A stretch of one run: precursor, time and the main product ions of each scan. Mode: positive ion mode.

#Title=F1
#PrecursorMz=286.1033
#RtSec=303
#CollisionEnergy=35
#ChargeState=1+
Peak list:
> 111.9504; 6
> 121.8604; 5
> 149.9698; 8
> 149.9977; 10
> 152.0573; 100
> 153.0540; 13
> 153.0604; 55
> 154.0623; 9
> 184.1444; 6
> 273.0883; 6

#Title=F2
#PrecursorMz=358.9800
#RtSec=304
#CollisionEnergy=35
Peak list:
> 59.9905; 12
> 88.0220; 44
> 111.0776; 7
> 112.8963; 10
> 116.0533; 100
> 119.0786; 8
> 145.0521; 7
> 211.1799; 9
> 211.9251; 7
> 225.0538; 8
> 229.9739; 12
> 257.9352; 9
> 263.0669; 7
> 327.6805; 8
> 328.0398; 9
> 346.3775; 8
> 358.9811; 53

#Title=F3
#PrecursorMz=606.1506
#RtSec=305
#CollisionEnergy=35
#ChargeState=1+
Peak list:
> 56.0774; 24
> 75.9471; 25
> 112.8960; 53
> 188.7793; 24
> 281.1015; 23
> 289.3554; 21
> 301.2393; 22
> 313.7988; 23
> 322.0562; 100
> 322.9712; 81
> 323.0591; 53
> 503.6001; 24
> 563.0902; 24

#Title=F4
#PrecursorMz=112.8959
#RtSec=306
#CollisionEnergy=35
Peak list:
> 56.2908; 23
> 57.4659; 20
> 70.4574; 22
> 74.7851; 21
> 82.3228; 24
> 104.2897; 22
> 112.8960; 100

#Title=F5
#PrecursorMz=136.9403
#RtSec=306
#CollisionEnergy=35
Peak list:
> 74.9582; 37
> 94.0402; 38
> 102.1217; 38
> 110.0350; 48
> 114.9377; 36
> 119.0354; 100
> 122.8743; 36

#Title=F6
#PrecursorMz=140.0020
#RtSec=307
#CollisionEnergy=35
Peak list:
> 50.7288; 10
> 62.8058; 11
> 69.0338; 17
> 71.7285; 11
> 94.4119; 9
> 98.9846; 100
> 111.3282; 10
> 130.0461; 10

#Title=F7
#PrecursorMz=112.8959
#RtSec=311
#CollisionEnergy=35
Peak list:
> 88.9231; 25
> 98.9215; 26
> 112.8959; 100

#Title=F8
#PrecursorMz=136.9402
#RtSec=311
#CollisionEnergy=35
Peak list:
> 55.0293; 36
> 81.0702; 79
> 94.0401; 35
> 102.8667; 31
> 110.0353; 95
> 119.0355; 100

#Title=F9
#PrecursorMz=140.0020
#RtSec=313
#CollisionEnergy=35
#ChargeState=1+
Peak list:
> 57.5804; 7
> 60.9036; 7
> 64.4553; 7
> 80.8461; 7
> 81.2258; 7
> 85.5875; 7
> 98.9846; 100
> 121.0400; 8

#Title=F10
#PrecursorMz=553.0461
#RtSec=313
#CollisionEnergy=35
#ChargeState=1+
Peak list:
> 82.9672; 5
> 88.0218; 5
> 112.8960; 6
> 214.9492; 27
> 303.2686; 6
> 306.9966; 100
> 424.5126; 5
> 454.5569; 5

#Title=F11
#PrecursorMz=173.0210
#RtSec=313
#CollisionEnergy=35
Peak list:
> 53.3159; 8
> 64.1580; 8
> 75.1097; 9
> 86.0968; 67
> 92.3689; 8
> 98.9846; 100

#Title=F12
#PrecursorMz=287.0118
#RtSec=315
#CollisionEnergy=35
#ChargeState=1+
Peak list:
> 55.3981; 25
> 56.5587; 26
> 61.1064; 24
> 64.2547; 22
> 68.7573; 24
> 70.0655; 27
> 79.3584; 27
> 93.8239; 23
> 97.7353; 25
> 98.3830; 24
> 112.8961; 75
> 164.8783; 26
> 173.5345; 100
> 180.5642; 23
> 223.5749; 25

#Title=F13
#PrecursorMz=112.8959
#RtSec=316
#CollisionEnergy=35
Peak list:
> 56.9936; 24
> 71.9702; 24
> 78.9946; 22
> 79.0492; 22
> 103.1288; 23
> 112.8961; 100

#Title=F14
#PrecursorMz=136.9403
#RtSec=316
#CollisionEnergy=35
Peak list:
> 79.8829; 47
> 81.0701; 72
> 83.9613; 50
> 88.8662; 53
> 110.0351; 65
> 119.0357; 100

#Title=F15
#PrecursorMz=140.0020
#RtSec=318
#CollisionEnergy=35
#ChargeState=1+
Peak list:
> 50.0604; 84
> 51.5517; 86
> 68.6934; 83
> 69.0338; 93
> 77.1412; 98
> 89.3294; 81
> 111.2111; 100
> 123.6488; 95

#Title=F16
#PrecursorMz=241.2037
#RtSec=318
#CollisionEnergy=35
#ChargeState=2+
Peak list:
> 58.0655; 54
> 65.6174; 9
> 68.6736; 8
> 77.4322; 8
> 81.0702; 11
> 88.4854; 9
> 98.0831; 8
> 98.9758; 100
> 116.9864; 39
> 134.9968; 10
> 140.8942; 9
> 150.6868; 8
> 158.0131; 13
> 163.4492; 9
> 177.0075; 22
> 196.5986; 11
> 202.4752; 11
> 241.2045; 9
> 259.1312; 8
> 339.1932; 8
> 342.2648; 30
> 344.8223; 9

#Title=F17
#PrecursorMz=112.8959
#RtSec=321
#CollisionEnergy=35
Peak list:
> 73.8799; 20
> 74.9140; 18
> 97.0022; 17
> 112.8962; 100

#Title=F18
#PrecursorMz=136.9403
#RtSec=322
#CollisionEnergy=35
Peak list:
> 58.9973; 46
> 67.0039; 40
> 81.0702; 100
> 84.9398; 56
> 94.0403; 84
> 107.9953; 43
> 110.0352; 95
> 119.0356; 81

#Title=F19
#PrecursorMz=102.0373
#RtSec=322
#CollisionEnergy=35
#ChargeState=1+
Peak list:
> 60.0447; 100
> 61.0288; 34
> 68.0281; 5
> 74.0063; 61
> 102.0377; 55

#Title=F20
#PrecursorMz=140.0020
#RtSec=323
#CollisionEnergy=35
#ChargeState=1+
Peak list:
> 56.6978; 100
> 60.6225; 79
> 69.0339; 89
> 80.2054; 74
> 81.9879; 71
> 85.4795; 77
> 129.1560; 73

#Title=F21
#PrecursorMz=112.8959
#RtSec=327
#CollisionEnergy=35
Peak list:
> 52.8927; 18
> 53.0257; 16
> 58.9563; 16
> 63.0216; 18
> 82.8842; 17
> 84.0811; 18
> 88.0750; 18
> 112.8961; 100

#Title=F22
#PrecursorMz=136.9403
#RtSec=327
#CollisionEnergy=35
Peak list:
> 55.0294; 36
> 81.0701; 88
> 94.0402; 39
> 96.1165; 34
> 110.0357; 64
> 119.0356; 100
> 129.0767; 33
> 133.9602; 36

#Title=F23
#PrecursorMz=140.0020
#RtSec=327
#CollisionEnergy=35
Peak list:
> 51.9845; 90
> 56.9652; 92
> 110.1365; 99
> 113.0984; 100

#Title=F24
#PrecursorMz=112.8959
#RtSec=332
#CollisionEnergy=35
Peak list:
> 59.7083; 20
> 62.7912; 23
> 112.8964; 100

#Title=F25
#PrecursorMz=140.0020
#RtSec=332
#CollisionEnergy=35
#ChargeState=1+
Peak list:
> 53.0214; 85
> 69.0337; 100
> 70.9348; 91

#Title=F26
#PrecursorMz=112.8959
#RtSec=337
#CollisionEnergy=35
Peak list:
> 60.9030; 22
> 70.0653; 28
> 84.0810; 27
> 112.8961; 100

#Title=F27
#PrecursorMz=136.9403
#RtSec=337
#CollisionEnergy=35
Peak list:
> 81.0702; 81
> 89.9600; 37
> 91.0545; 100
> 104.8797; 36

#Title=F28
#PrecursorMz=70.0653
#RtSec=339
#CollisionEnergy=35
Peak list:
> 60.3316; 6
> 70.0655; 100

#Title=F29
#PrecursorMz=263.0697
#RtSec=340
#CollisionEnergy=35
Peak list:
> 59.0494; 17
> 67.8813; 7
> 97.8908; 9
> 112.8963; 100
> 114.8936; 43
> 143.1461; 8
> 192.9799; 9
> 216.1435; 8
> 221.8960; 8
> 223.7434; 8
> 251.8645; 9

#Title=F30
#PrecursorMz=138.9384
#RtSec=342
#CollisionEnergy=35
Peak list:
> 52.8960; 31
> 69.0338; 100
> 77.0183; 27
> 93.0450; 41
> 94.0653; 49
> 94.9298; 37
> 121.0401; 63

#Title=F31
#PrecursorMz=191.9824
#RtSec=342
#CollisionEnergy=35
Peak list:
> 60.3259; 87
> 74.4389; 100
> 98.2397; 99
> 102.6321; 88
> 119.7207; 90
> 149.5378; 99

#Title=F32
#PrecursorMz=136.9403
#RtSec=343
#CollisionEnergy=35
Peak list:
> 51.0304; 80
> 56.9482; 96
> 59.8936; 86
> 73.0706; 81
> 81.0701; 100
> 95.0860; 94
> 98.0646; 79
> 124.1134; 72

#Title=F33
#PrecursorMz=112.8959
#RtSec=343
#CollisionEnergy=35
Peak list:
> 84.0809; 21
> 89.8656; 15
> 112.8961; 100

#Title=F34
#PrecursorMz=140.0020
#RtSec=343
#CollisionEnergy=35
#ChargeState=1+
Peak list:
> 53.7648; 39
> 54.3067; 44
> 54.8680; 39
> 60.8423; 42
> 62.7507; 36
> 62.7544; 36
> 63.8415; 38
> 66.5675; 46
> 69.6887; 49
> 76.9234; 38
> 81.3779; 43
> 84.5177; 38
> 92.4089; 40
> 93.8541; 42
> 98.9757; 53
> 98.9845; 100
> 102.7492; 46

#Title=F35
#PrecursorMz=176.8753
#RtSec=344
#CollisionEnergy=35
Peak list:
> 118.0868; 48
> 149.9568; 20
> 149.9672; 22
> 149.9851; 25
> 149.9940; 26
> 176.8758; 100

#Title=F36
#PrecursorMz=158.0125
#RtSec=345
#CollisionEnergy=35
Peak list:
> 58.0655; 48
> 70.0654; 100
> 72.0808; 31

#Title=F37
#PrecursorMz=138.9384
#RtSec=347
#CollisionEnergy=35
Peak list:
> 57.9191; 33
> 69.0338; 100
> 100.9672; 39
> 121.0402; 51

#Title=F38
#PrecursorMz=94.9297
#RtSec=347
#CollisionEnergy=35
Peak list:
> 51.0456; 33
> 53.9977; 100
> 54.9523; 36

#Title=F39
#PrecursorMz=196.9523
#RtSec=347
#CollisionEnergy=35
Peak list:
> 50.3323; 36
> 65.8690; 37
> 74.4582; 33
> 78.6705; 40
> 107.3530; 36
> 145.6229; 35
> 151.5495; 34
> 153.8472; 33
> 167.6362; 36
> 173.5342; 100
> 187.5349; 38

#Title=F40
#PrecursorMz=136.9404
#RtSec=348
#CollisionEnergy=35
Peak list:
> 81.0702; 100
> 134.9693; 39

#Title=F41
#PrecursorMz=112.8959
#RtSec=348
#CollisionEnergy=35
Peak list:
> 65.0293; 16
> 95.9604; 15
> 112.8963; 100

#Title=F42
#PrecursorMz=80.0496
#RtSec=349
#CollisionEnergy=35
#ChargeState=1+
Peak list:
> 53.0389; 9
> 80.0499; 100

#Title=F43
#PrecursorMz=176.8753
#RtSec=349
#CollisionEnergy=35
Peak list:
> 56.0498; 17
> 73.9255; 18
> 74.0603; 55
> 118.0867; 38
> 135.1427; 17
> 143.1452; 16
> 176.8759; 100

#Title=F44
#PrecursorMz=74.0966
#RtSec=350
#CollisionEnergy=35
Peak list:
> 61.3586; 7
> 74.0969; 100

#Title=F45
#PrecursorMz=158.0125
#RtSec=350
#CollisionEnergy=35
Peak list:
> 58.0653; 100
> 66.9462; 69
> 70.0653; 84
> 71.9883; 63
> 155.8965; 68

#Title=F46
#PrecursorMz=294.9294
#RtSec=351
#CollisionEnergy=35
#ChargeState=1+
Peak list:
> 50.9724; 86
> 94.0525; 75
> 203.2550; 93
> 236.1498; 100
> 258.0186; 83

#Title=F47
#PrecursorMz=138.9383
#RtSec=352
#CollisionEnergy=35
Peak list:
> 69.0337; 100
> 76.9809; 29
> 89.0516; 33
> 93.1120; 33
> 94.9299; 75
> 121.0399; 39

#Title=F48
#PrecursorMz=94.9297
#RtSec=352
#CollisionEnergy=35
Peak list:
> 53.9977; 100
> 55.0721; 52
> 63.0653; 58
> 94.9299; 61

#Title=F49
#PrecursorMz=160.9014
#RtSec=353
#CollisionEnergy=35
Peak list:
> 72.0811; 77
> 81.9875; 61
> 96.0903; 60
> 160.9014; 100

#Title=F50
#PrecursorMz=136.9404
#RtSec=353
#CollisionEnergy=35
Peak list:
> 81.0701; 83
> 82.9254; 45
> 95.0857; 100
> 100.9201; 53
> 107.9835; 63

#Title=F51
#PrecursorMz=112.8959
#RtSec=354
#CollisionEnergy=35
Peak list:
> 63.9543; 20
> 75.9890; 20
> 112.8960; 100

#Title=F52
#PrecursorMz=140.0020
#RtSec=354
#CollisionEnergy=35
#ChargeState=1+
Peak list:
> 51.5592; 43
> 52.3481; 39
> 69.0337; 63
> 81.0450; 100
> 106.5389; 41
> 113.2284; 41
> 128.8715; 41

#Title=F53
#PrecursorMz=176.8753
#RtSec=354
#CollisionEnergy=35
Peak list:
> 65.8922; 22
> 101.0627; 25
> 118.0866; 57
> 168.8036; 22
> 176.8761; 100

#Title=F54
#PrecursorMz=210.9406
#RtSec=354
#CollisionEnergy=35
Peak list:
> 59.0495; 100
> 83.8935; 7
> 88.0887; 8
> 91.9132; 7
> 104.0562; 7
> 112.8961; 20

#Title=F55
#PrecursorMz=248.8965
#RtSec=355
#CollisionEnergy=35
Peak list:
> 56.0564; 15
> 64.0283; 17
> 94.9301; 100
> 112.8962; 23
> 114.8934; 25
> 149.9750; 19
> 149.9921; 26
> 150.0021; 23
> 150.0103; 19
> 164.0852; 21
> 173.0586; 19
> 203.0140; 19
> 236.9583; 21

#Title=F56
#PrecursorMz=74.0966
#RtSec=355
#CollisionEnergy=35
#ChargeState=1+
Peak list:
> 62.5633; 5
> 74.0968; 100

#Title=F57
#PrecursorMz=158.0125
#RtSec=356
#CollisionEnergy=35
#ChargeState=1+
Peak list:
> 58.0654; 100
> 70.0653; 71
> 89.9586; 65

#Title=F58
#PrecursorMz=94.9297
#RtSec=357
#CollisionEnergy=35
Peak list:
> 53.9976; 95
> 63.9973; 40
> 94.9299; 100

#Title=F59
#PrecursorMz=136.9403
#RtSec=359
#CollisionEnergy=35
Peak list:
> 58.8903; 42
> 81.0703; 62
> 93.1149; 38
> 119.0357; 100

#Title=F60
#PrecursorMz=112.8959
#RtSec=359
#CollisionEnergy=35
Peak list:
> 75.1346; 21
> 85.1721; 23
> 107.4492; 21
> 110.2814; 21
> 112.8960; 100

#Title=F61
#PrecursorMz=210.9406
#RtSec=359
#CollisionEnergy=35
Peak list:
> 54.0005; 8
> 55.0545; 8
> 59.0495; 100
> 112.8962; 13

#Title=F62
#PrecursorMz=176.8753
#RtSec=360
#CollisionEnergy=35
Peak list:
> 87.9043; 42
> 104.0490; 34
> 118.0865; 54
> 144.1059; 32
> 176.8758; 100

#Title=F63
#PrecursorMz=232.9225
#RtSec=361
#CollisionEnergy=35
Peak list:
> 52.2726; 6
> 55.6764; 6
> 57.0339; 100
> 57.0934; 6
> 58.6662; 6
> 59.0495; 42
> 60.4221; 6
> 71.1629; 7
> 120.0341; 7
> 145.6455; 6
> 171.4316; 6
> 221.5755; 6

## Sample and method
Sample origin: Vibrio cholerae
Acquired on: Thermo Fusion Orbitrap
This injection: strain: N16961 background; method: hilic pos; material: bacterial cells
Title: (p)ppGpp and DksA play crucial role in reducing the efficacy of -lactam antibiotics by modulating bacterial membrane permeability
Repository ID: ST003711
